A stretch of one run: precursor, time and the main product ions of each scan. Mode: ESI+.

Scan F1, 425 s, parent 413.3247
413.326;100.0,
246.727;11.5,
202.013;10.7,
218.112;10.7,
371.177;10.7,
263.910;9.9,
199.040;9.7,
270.027;9.7,
384.820;6.9,
382.236;5.3,
209.101;1.3

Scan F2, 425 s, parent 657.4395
323.184;100.0,
268.130;62.7,
471.241;51.6,
331.119;41.3,
101.060;40.5,
163.109;40.5,
132.907;36.5,
324.209;36.5,
545.254;35.7,
174.098;34.9,
221.121;34.9,
325.213;34.1,
161.079;33.3,
383.190;33.3,
220.179;32.5,
255.237;31.7,
106.964;31.0,
267.121;31.0

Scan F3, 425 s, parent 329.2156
134.941;100.0,
162.937;81.0,
164.937;57.1,
240.276;57.1,
142.931;54.3,
189.041;52.4,
216.979;50.5,
211.043;48.6,
98.978;46.7,
179.014;46.7,
144.938;44.8,
148.922;44.8,
182.942;44.8,
102.914;43.8,
116.930;43.8,
180.993;43.8,
204.989;43.8,
172.934;42.8

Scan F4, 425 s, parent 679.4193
679.415;100.0,
537.394;63.8,
538.417;23.9,
676.404;21.6,
133.981;21.1,
632.451;20.6,
677.435;20.2,
371.284;19.3,
219.169;18.3,
675.453;17.4,
538.402;17.0,
677.472;17.0,
615.251;16.5,
543.647;16.1,
557.320;16.1,
384.141;15.1,
636.321;14.7,
202.989;14.2

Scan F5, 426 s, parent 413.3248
413.324;100.0,
405.177;16.7,
329.783;13.1,
260.850;12.5,
366.265;12.5,
220.036;11.1,
327.986;10.6,
298.108;8.1,
396.820;7.2,
409.358;6.1,
394.136;4.7,
314.333;4.2,
398.431;4.2,
411.298;3.9,
123.045;3.6,
319.047;3.6,
398.296;3.6,
236.940;1.4

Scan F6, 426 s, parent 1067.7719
553.257;100.0,
553.368;56.2,
554.257;32.2,
554.366;23.1,
555.367;15.6,
555.259;14.6,
537.395;11.2,
313.170;9.2,
552.406;9.1,
551.406;8.5,
553.425;7.8,
244.941;6.8,
551.802;6.5,
519.543;6.2,
525.899;6.1,
248.245;5.1,
436.271;5.1,
264.764;4.9

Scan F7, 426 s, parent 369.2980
128.952;100.0,
324.332;68.8,
328.181;66.7,
173.083;58.4,
280.114;56.3,
321.816;22.9

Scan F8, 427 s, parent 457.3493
457.350;100.0,
134.064;55.9,
183.087;39.2,
302.097;39.2,
438.686;39.2,
455.179;36.3,
203.089;34.3,
398.948;30.4,
445.738;30.4,
374.292;27.4,
453.978;21.6,
454.427;21.6,
128.949;14.7,
149.987;9.8,
306.681;4.9

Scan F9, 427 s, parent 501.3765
501.378;100.0,
497.285;14.7,
385.081;13.2,
240.186;12.5,
352.102;10.8,
165.081;10.5,
107.100;10.3,
269.066;9.6,
406.135;9.3,
211.242;9.1,
499.349;8.8,
463.166;8.3,
414.719;7.6,
456.390;7.6,
462.100;6.9,
358.220;6.4,
237.103;5.9,
418.811;5.6

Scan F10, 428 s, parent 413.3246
413.320;100.0,
273.077;36.3,
328.120;33.9,
327.129;29.8,
371.269;29.8,
301.123;29.0,
396.428;28.2,
184.115;23.4,
367.409;22.6,
383.186;18.5,
369.744;16.9,
397.423;15.3

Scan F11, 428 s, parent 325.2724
180.944;100.0,
162.930;64.1,
184.966;59.8,
220.985;45.3,
172.994;44.4,
182.937;44.4,
166.948;42.7,
191.950;42.7,
216.976;40.2,
312.181;39.3,
159.941;38.5,
183.049;38.5,
231.001;38.5,
236.022;38.5,
116.926;37.6,
261.031;37.6,
174.916;36.7,
152.951;35.9

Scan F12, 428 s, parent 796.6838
143.014;100.0,
543.368;71.1,
793.549;47.6,
537.385;39.2,
509.162;34.3,
255.233;33.1,
400.153;31.3,
459.264;31.3,
538.395;30.7,
543.883;30.1,
535.874;28.9,
544.868;28.9,
331.123;27.1,
794.593;27.1,
180.948;26.5,
265.250;26.5,
340.958;25.3,
289.078;24.1

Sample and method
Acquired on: maXis
This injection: method: Bruker maXis qTOF, positive ESI, C18 reversed phase LC-MS/MS; run type: standard; material: natural product library compound MLS001141389
Study: NIH Natural Products Library
Repository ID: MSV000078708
